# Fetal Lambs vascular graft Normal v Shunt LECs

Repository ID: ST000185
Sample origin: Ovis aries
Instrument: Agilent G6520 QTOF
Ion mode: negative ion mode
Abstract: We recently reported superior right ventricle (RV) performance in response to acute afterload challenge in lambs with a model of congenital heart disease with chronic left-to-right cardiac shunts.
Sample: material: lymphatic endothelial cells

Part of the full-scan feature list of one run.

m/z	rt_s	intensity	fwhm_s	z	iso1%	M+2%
656.991	728	1.6e3	22	-	-	-
824.727	730	3.4e3	49	-	-	-
193.035	730	2.9e3	10	-	-	-
498.898	730	2.4e3	56	-	-	-
588.836	730	1.8e3	10	-	-	-
400.792	731	2.3e3	96	-	-	-
646.864	731	1.5e3	9	-	-	-
930.693	732	2.7e3	41	-	-	-
546.827	733	2.0e3	44	-	-	-
154.947	734	2.1e3	84	-	-	-
263.015	735	3.8e3	13	-	-	-
550.864	735	2.1e3	17	-	-	-
737.843	736	1.6e3	16	-	-	-
221.018	737	3.8e3	4	-	-	-
569.935	737	1.5e3	21	-	-	-
333.057	738	2.0e3	14	-	-	-
625.944	738	1.7e3	16	-	-	-
843.808	738	1.6e3	15	1	48	-
910.788	738	1.5e3	10	-	-	-
505.973	739	2.0e3	4	-	-	-
347.884	739	1.5e3	28	-	-	-
649.923	740	1.6e3	23	-	-	-
693.944	740	1.5e3	16	-	-	-
593.900	741	1.8e3	33	-	-	-
318.020	741	1.7e3	20	-	-	-
717.895	741	1.5e3	14	-	-	-
546.974	741	1.5e3	11	-	-	-
559.991	742	2.3e3	45	-	-	-
673.888	742	1.7e3	32	-	-	-
601.985	742	1.7e3	13	-	-	-
607.914	742	1.5e3	69	-	-	-
720.945	742	1.5e3	8	-	-	-
543.959	743	2.7e3	31	-	-	-
192.994	743	1.5e3	25	-	-	-
218.948	743	1.5e3	10	-	-	-
399.034	744	3.5e3	8	-	-	-
124.015	744	2.7e3	24	-	-	-
207.006	744	1.9e3	4	-	-	-
635.912	744	1.7e3	20	-	-	-
209.010	744	1.7e3	10	-	-	-
